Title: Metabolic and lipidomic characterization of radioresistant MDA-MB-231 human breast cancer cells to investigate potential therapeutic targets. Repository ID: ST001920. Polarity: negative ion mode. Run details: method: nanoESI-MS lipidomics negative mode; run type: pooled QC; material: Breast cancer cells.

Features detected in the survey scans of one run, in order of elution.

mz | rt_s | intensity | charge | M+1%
846.5 | 15 | 1.9e3 | - | -
1033.3 | 15 | 1.7e3 | - | -
732.2 | 15 | 1.7e3 | - | -
814.6 | 15 | 1.7e3 | - | -
656.6 | 15 | 1.6e3 | - | -
650.4 | 15 | 1.3e3 | - | -
598.4 | 15 | 2.7e3 | - | -
639.6 | 15 | 2.4e3 | - | -
540.6 | 15 | 2.4e3 | - | -
549.3 | 15 | 2.4e3 | - | -
655.9 | 15 | 1.9e3 | - | -
814.3 | 15 | 1.9e3 | - | -
658.4 | 15 | 1.7e3 | - | -
1033.5 | 15 | 1.6e3 | - | -
1078.4 | 15 | 1.2e3 | - | -
567.7 | 15 | 2.5e3 | - | -
721.5 | 15 | 2.2e3 | - | -
811.8 | 15 | 2.0e3 | - | -
628.2 | 15 | 1.9e3 | - | -
816.7 | 15 | 1.7e3 | - | -
666.2 | 15 | 1.7e3 | - | -
1094.5 | 15 | 1.5e3 | - | -
1039.2 | 15 | 2.8e3 | - | -
883.6 | 15 | 2.5e3 | - | -
745.6 | 15 | 2.1e3 | - | -
913.5 | 15 | 2.1e3 | - | -
857.6 | 15 | 2.0e3 | - | -
871.4 | 15 | 1.9e3 | - | -
1016.6 | 15 | 1.6e3 | - | -
1011.7 | 15 | 1.5e3 | - | -
599.4 | 15 | 2.7e3 | - | -
592.7 | 15 | 2.3e3 | - | -
624.2 | 15 | 2.3e3 | - | -
873.5 | 15 | 2.0e3 | - | -
655.3 | 15 | 1.9e3 | - | -
833.0 | 15 | 1.9e3 | - | -
840.4 | 15 | 1.9e3 | - | -
1035.6 | 15 | 1.8e3 | - | -
1059.8 | 15 | 1.6e3 | - | -
1112.2 | 15 | 1.4e3 | - | -
849.6 | 15 | 1.3e3 | - | -
549.5 | 15 | 2.4e3 | - | -
638.1 | 15 | 2.2e3 | - | -
1084.9 | 15 | 2.1e3 | - | -
862.6 | 15 | 2.0e3 | - | -
1091.5 | 15 | 1.8e3 | 1 | 91
742.7 | 15 | 1.7e3 | - | -
767.6 | 15 | 1.7e3 | - | -
659.9 | 15 | 1.7e3 | - | -
815.6 | 15 | 1.6e3 | - | -
605.1 | 15 | 1.6e3 | - | -
1071.2 | 15 | 1.5e3 | - | -
1059.0 | 15 | 1.2e3 | - | -
889.6 | 15 | 2.6e3 | - | -
639.1 | 15 | 2.3e3 | - | -
641.9 | 15 | 2.2e3 | - | -
986.4 | 15 | 2.0e3 | - | -
654.8 | 15 | 2.0e3 | - | -
764.5 | 15 | 1.8e3 | - | -
649.2 | 15 | 1.7e3 | - | -
1058.4 | 15 | 1.7e3 | 1 | 98
1052.6 | 15 | 1.5e3 | - | -
859.3 | 15 | 1.4e3 | - | -
1014.2 | 16 | 2.6e3 | - | -
549.1 | 16 | 2.6e3 | - | -
656.1 | 16 | 2.1e3 | - | -
627.1 | 16 | 1.8e3 | - | -
1076.3 | 16 | 1.8e3 | - | -
666.3 | 16 | 1.6e3 | - | -
884.6 | 16 | 1.6e3 | - | -
843.3 | 16 | 1.4e3 | - | -
624.9 | 16 | 1.4e3 | - | -
871.6 | 16 | 1.3e3 | - | -
1064.9 | 16 | 2.8e3 | - | -
523.1 | 16 | 2.0e3 | - | -
659.4 | 16 | 1.7e3 | - | -
648.3 | 16 | 1.6e3 | - | -
778.8 | 16 | 1.5e3 | 1 | 79
627.4 | 16 | 1.5e3 | - | -
1089.7 | 16 | 1.3e3 | - | -
838.7 | 16 | 2.5e3 | - | -
773.6 | 16 | 2.3e3 | - | -
723.5 | 16 | 2.1e3 | - | -
605.0 | 16 | 2.0e3 | - | -
508.2 | 16 | 1.8e3 | - | -
1043.7 | 16 | 1.7e3 | - | -
1054.6 | 16 | 1.6e3 | - | -
636.2 | 16 | 1.6e3 | - | -
763.1 | 16 | 1.5e3 | - | -
1033.9 | 16 | 1.4e3 | - | -
644.3 | 16 | 1.4e3 | - | -
643.7 | 16 | 1.3e3 | - | -
640.1 | 16 | 2.7e3 | - | -
1090.9 | 16 | 2.5e3 | - | -
599.6 | 16 | 2.4e3 | - | -
1062.2 | 16 | 2.3e3 | - | -
602.0 | 16 | 2.2e3 | - | -
862.5 | 16 | 2.2e3 | - | -
773.5 | 16 | 2.0e3 | - | -
830.5 | 16 | 1.9e3 | - | -
693.5 | 16 | 1.9e3 | - | -
642.9 | 16 | 1.8e3 | - | -
749.8 | 16 | 1.8e3 | - | -
1013.8 | 16 | 1.8e3 | - | -
734.3 | 16 | 1.8e3 | - | -
554.2 | 16 | 1.7e3 | - | -
782.0 | 16 | 1.7e3 | - | -
795.5 | 16 | 1.6e3 | - | -
1034.9 | 16 | 1.5e3 | - | -
555.1 | 16 | 1.3e3 | - | -
1113.1 | 16 | 1.3e3 | - | -
1042.3 | 16 | 2.1e3 | - | -
1083.9 | 16 | 1.5e3 | - | -
557.9 | 16 | 2.8e3 | - | -
579.2 | 16 | 2.7e3 | - | -
577.5 | 16 | 2.7e3 | - | -
776.7 | 16 | 2.6e3 | - | -
865.4 | 16 | 2.1e3 | - | -
641.1 | 16 | 2.0e3 | - | -
1088.7 | 16 | 2.0e3 | - | -
840.5 | 16 | 1.9e3 | - | -
1085.4 | 16 | 1.7e3 | - | -
660.3 | 16 | 1.4e3 | - | -
626.3 | 16 | 2.8e3 | - | -
600.5 | 16 | 2.6e3 | - | -
732.4 | 16 | 2.3e3 | - | -
1060.3 | 16 | 1.8e3 | 1 | 104
1069.1 | 16 | 1.8e3 | - | -
836.0 | 16 | 1.8e3 | - | -
1096.4 | 16 | 1.7e3 | - | -
657.1 | 16 | 1.7e3 | - | -
645.0 | 16 | 1.6e3 | - | -
909.6 | 16 | 1.6e3 | - | -
1034.6 | 16 | 1.4e3 | - | -
642.4 | 16 | 2.5e3 | 1 | 63
745.5 | 16 | 2.4e3 | - | -
623.1 | 16 | 2.3e3 | - | -
512.4 | 16 | 2.1e3 | - | -
820.4 | 16 | 2.0e3 | - | -
1090.3 | 16 | 2.0e3 | - | -
1043.6 | 16 | 1.9e3 | - | -
802.4 | 16 | 1.9e3 | - | -
1085.9 | 16 | 1.8e3 | - | -
1111.5 | 16 | 1.7e3 | - | -
859.4 | 16 | 1.7e3 | - | -
653.9 | 16 | 1.6e3 | - | -
603.7 | 16 | 1.6e3 | - | -
749.5 | 17 | 2.6e3 | - | -
844.6 | 17 | 2.2e3 | 1 | 77
634.9 | 17 | 2.2e3 | - | -
814.5 | 17 | 2.1e3 | - | -
812.0 | 17 | 1.5e3 | - | -
1088.9 | 17 | 1.4e3 | - | -
875.5 | 17 | 1.4e3 | - | -
649.4 | 17 | 1.3e3 | - | -
839.5 | 17 | 1.3e3 | - | -
1103.3 | 17 | 1.1e3 | - | -
618.1 | 17 | 2.8e3 | - | -
747.2 | 17 | 2.6e3 | - | -
1060.9 | 17 | 2.5e3 | - | -
621.1 | 17 | 2.5e3 | - | -
628.2 | 17 | 2.3e3 | - | -
859.6 | 17 | 1.9e3 | - | -
523.2 | 17 | 1.9e3 | - | -
1036.2 | 17 | 1.9e3 | - | -
756.3 | 17 | 1.8e3 | - | -
483.1 | 17 | 1.6e3 | - | -
1095.4 | 17 | 1.5e3 | - | -
658.0 | 17 | 1.3e3 | - | -
1073.8 | 17 | 1.3e3 | - | -
1062.7 | 17 | 2.4e3 | - | -
817.6 | 17 | 2.3e3 | - | -
720.5 | 17 | 2.2e3 | - | -
1056.6 | 17 | 2.1e3 | - | -
816.6 | 17 | 2.0e3 | - | -
554.1 | 17 | 1.7e3 | - | -
1028.0 | 17 | 1.5e3 | - | -
782.5 | 17 | 1.4e3 | - | -
605.4 | 17 | 1.3e3 | - | -
658.3 | 17 | 1.3e3 | - | -
750.7 | 17 | 2.7e3 | - | -
1014.5 | 17 | 2.7e3 | 1 | 66
1042.4 | 17 | 2.6e3 | - | -
1041.7 | 17 | 2.4e3 | - | -
549.2 | 17 | 2.4e3 | - | -
1087.6 | 17 | 2.2e3 | - | -
604.0 | 17 | 1.8e3 | - | -
821.7 | 17 | 1.8e3 | - | -
1086.5 | 17 | 1.8e3 | - | -
1036.2 | 17 | 1.7e3 | - | -
793.3 | 17 | 1.5e3 | 1 | 81
1081.3 | 17 | 1.4e3 | - | -
669.1 | 17 | 1.2e3 | - | -
624.1 | 17 | 2.5e3 | - | -
1044.8 | 17 | 2.3e3 | - | -
630.2 | 17 | 2.1e3 | - | -
777.4 | 17 | 2.0e3 | - | -
507.1 | 17 | 1.9e3 | - | -
635.4 | 17 | 1.5e3 | - | -
650.1 | 17 | 1.4e3 | - | -
746.6 | 17 | 2.7e3 | - | -
830.1 | 17 | 1.9e3 | - | -
811.0 | 17 | 1.9e3 | - | -
531.0 | 17 | 1.7e3 | - | -
1052.8 | 17 | 1.6e3 | - | -
909.6 | 17 | 1.1e3 | - | -
577.2 | 17 | 2.5e3 | - | -
620.3 | 17 | 2.3e3 | - | -
1035.3 | 17 | 2.2e3 | - | -
751.5 | 17 | 2.1e3 | - | -
549.4 | 17 | 2.1e3 | - | -
812.5 | 17 | 2.0e3 | - | -
1060.0 | 17 | 1.9e3 | - | -
720.6 | 17 | 1.8e3 | - | -
874.5 | 17 | 1.8e3 | - | -
693.5 | 17 | 1.6e3 | - | -
1072.1 | 17 | 1.6e3 | - | -
866.6 | 17 | 1.3e3 | - | -
1035.7 | 17 | 2.1e3 | - | -
507.0 | 17 | 2.0e3 | - | -
1057.6 | 17 | 1.7e3 | - | -
659.0 | 17 | 1.5e3 | - | -
803.4 | 17 | 1.5e3 | - | -
655.2 | 17 | 1.5e3 | - | -
1076.7 | 17 | 1.4e3 | - | -
1084.1 | 17 | 1.3e3 | - | -
777.5 | 18 | 2.3e3 | - | -
642.4 | 18 | 2.1e3 | - | -
778.4 | 18 | 2.1e3 | - | -
636.3 | 18 | 2.0e3 | - | -
638.9 | 18 | 1.6e3 | - | -
1093.6 | 18 | 1.6e3 | 1 | 84
872.7 | 18 | 1.6e3 | - | -
602.2 | 18 | 1.5e3 | - | -
1026.7 | 18 | 1.4e3 | - | -
1034.3 | 18 | 1.3e3 | - | -
834.9 | 18 | 2.6e3 | - | -
817.4 | 18 | 2.4e3 | - | -
634.3 | 18 | 2.1e3 | - | -
884.5 | 18 | 2.1e3 | - | -
639.4 | 18 | 2.0e3 | - | -
654.3 | 18 | 1.8e3 | - | -
1057.8 | 18 | 1.7e3 | - | -
840.3 | 18 | 1.7e3 | - | -
1071.6 | 18 | 1.7e3 | - | -
627.4 | 18 | 1.6e3 | - | -
763.5 | 18 | 1.6e3 | - | -
404.2 | 18 | 1.4e3 | - | -
555.1 | 18 | 1.4e3 | - | -
671.2 | 18 | 1.2e3 | - | -
639.7 | 18 | 2.5e3 | - | -
1060.7 | 18 | 2.4e3 | - | -
1089.7 | 18 | 2.2e3 | - | -
641.0 | 18 | 2.1e3 | - | -
912.6 | 18 | 2.0e3 | 1 | 84
821.5 | 18 | 2.0e3 | 1 | 53
1082.3 | 18 | 1.7e3 | - | -
1059.2 | 18 | 1.6e3 | - | -
1100.1 | 18 | 1.5e3 | - | -
1098.6 | 18 | 1.3e3 | - | -
572.2 | 18 | 1.3e3 | - | -
557.4 | 18 | 2.5e3 | - | -
745.6 | 18 | 2.5e3 | - | -
622.1 | 18 | 2.4e3 | - | -
511.7 | 18 | 2.0e3 | - | -
773.7 | 18 | 1.7e3 | - | -
793.4 | 18 | 1.7e3 | - | -
1095.8 | 18 | 1.6e3 | - | -
1029.2 | 18 | 1.5e3 | - | -
834.0 | 18 | 2.7e3 | - | -
484.2 | 18 | 2.5e3 | - | -
791.5 | 18 | 2.4e3 | - | -
548.1 | 18 | 2.2e3 | - | -
1063.3 | 18 | 2.1e3 | - | -
716.6 | 18 | 2.1e3 | 1 | 69
1088.8 | 18 | 1.9e3 | - | -
602.0 | 18 | 1.8e3 | - | -
656.3 | 18 | 1.7e3 | - | -
772.6 | 18 | 1.6e3 | - | -
1085.0 | 18 | 1.5e3 | - | -
1031.6 | 18 | 1.3e3 | - | -
832.4 | 18 | 2.8e3 | - | -
804.6 | 18 | 2.4e3 | - | -
1063.7 | 18 | 2.3e3 | - | -
871.5 | 18 | 2.1e3 | - | -
1088.5 | 18 | 1.9e3 | - | -
552.8 | 18 | 1.6e3 | - | -
1096.5 | 18 | 1.4e3 | - | -
1011.7 | 18 | 1.4e3 | - | -
1056.8 | 18 | 1.4e3 | - | -
867.4 | 18 | 1.3e3 | - | -
1068.4 | 18 | 2.6e3 | - | -
1070.4 | 18 | 2.3e3 | - | -
791.1 | 18 | 2.3e3 | - | -
1061.7 | 18 | 2.2e3 | - | -
764.5 | 18 | 2.0e3 | - | -
1028.5 | 18 | 1.9e3 | - | -
911.6 | 18 | 1.8e3 | - | -
483.2 | 18 | 1.7e3 | - | -
1046.4 | 18 | 1.6e3 | - | -
604.9 | 18 | 1.6e3 | - | -
1072.6 | 18 | 1.3e3 | - | -
533.2 | 19 | 2.7e3 | - | -
832.6 | 19 | 2.4e3 | - | -
1068.7 | 19 | 2.1e3 | - | -
845.4 | 19 | 2.0e3 | - | -
1070.8 | 19 | 1.9e3 | - | -
1086.6 | 19 | 1.8e3 | - | -
649.0 | 19 | 1.7e3 | - | -
1061.2 | 19 | 1.4e3 | - | -
901.5 | 19 | 1.3e3 | - | -
1032.1 | 19 | 1.3e3 | - | -
645.0 | 19 | 1.1e3 | - | -
1042.1 | 19 | 2.7e3 | - | -
811.3 | 19 | 2.1e3 | - | -
1086.9 | 19 | 2.1e3 | - | -
749.8 | 19 | 2.0e3 | - | -
648.0 | 19 | 1.8e3 | - | -
1084.5 | 19 | 1.7e3 | - | -
771.6 | 19 | 1.6e3 | - | -
646.9 | 19 | 1.5e3 | - | -
1074.8 | 19 | 1.4e3 | - | -
656.8 | 19 | 1.3e3 | - | -
1058.1 | 19 | 1.2e3 | - | -
1078.1 | 19 | 1.2e3 | - | -
775.5 | 19 | 2.8e3 | - | -
693.6 | 19 | 2.0e3 | - | -
599.0 | 19 | 2.0e3 | - | -
838.5 | 19 | 1.8e3 | - | -
638.3 | 19 | 1.8e3 | - | -
1036.9 | 19 | 1.8e3 | - | -
1077.4 | 19 | 1.6e3 | - | -
601.6 | 19 | 1.6e3 | - | -
1091.6 | 19 | 1.5e3 | - | -
622.6 | 19 | 1.5e3 | - | -
1055.4 | 19 | 1.5e3 | - | -
1033.6 | 19 | 1.4e3 | - | -
1058.3 | 19 | 1.4e3 | - | -
662.2 | 19 | 1.4e3 | - | -
1055.1 | 19 | 1.4e3 | - | -
625.5 | 19 | 1.3e3 | - | -
1052.3 | 19 | 1.3e3 | - | -
659.8 | 19 | 1.3e3 | - | -
524.0 | 19 | 1.3e3 | - | -
904.8 | 19 | 9.9e2 | - | -
1038.4 | 19 | 2.4e3 | - | -
627.9 | 19 | 2.0e3 | - | -
666.2 | 19 | 1.8e3 | - | -
1036.6 | 19 | 1.7e3 | - | -
555.3 | 19 | 1.7e3 | - | -
404.2 | 19 | 1.6e3 | - | -
873.7 | 19 | 1.4e3 | - | -
749.6 | 19 | 2.7e3 | - | -
1040.9 | 19 | 2.5e3 | - | -
837.6 | 19 | 2.1e3 | - | -
625.2 | 19 | 2.0e3 | - | -
637.3 | 19 | 1.9e3 | - | -
484.1 | 19 | 1.8e3 | - | -
1043.7 | 19 | 1.6e3 | - | -
765.4 | 19 | 1.6e3 | - | -
1044.2 | 19 | 1.5e3 | - | -
628.5 | 19 | 1.5e3 | - | -
781.5 | 19 | 1.5e3 | - | -
1026.4 | 19 | 1.4e3 | - | -
742.6 | 19 | 2.3e3 | - | -
830.5 | 19 | 2.3e3 | - | -
1078.8 | 19 | 1.9e3 | - | -
621.2 | 19 | 1.8e3 | - | -
641.7 | 19 | 1.8e3 | - | -
1085.9 | 19 | 1.7e3 | - | -
1054.8 | 19 | 1.5e3 | - | -
775.7 | 19 | 2.7e3 | 1 | 79
590.7 | 19 | 2.6e3 | - | -
744.7 | 19 | 2.1e3 | - | -
619.3 | 19 | 1.9e3 | - | -
814.4 | 19 | 1.9e3 | - | -
1013.2 | 19 | 1.8e3 | - | -
871.4 | 19 | 1.4e3 | - | -
654.9 | 19 | 1.3e3 | - | -
762.7 | 19 | 2.6e3 | - | -
1087.8 | 19 | 2.4e3 | 1 | 77
883.5 | 19 | 2.3e3 | - | -
732.5 | 19 | 2.3e3 | - | -
842.4 | 19 | 2.1e3 | - | -
1037.8 | 19 | 2.0e3 | - | -
1059.3 | 19 | 1.9e3 | - | -
644.2 | 19 | 1.7e3 | - | -
840.4 | 19 | 1.7e3 | - | -
659.2 | 19 | 1.7e3 | - | -
857.6 | 19 | 1.6e3 | - | -
629.1 | 19 | 1.5e3 | - | -
875.6 | 19 | 1.2e3 | - | -
1029.5 | 19 | 1.1e3 | - | -
551.5 | 20 | 2.7e3 | - | -
857.7 | 20 | 2.1e3 | - | -
630.2 | 20 | 2.0e3 | - | -
1069.6 | 20 | 1.8e3 | - | -
619.9 | 20 | 1.8e3 | - | -
1059.0 | 20 | 1.7e3 | 1 | 104
1096.5 | 20 | 1.7e3 | - | -
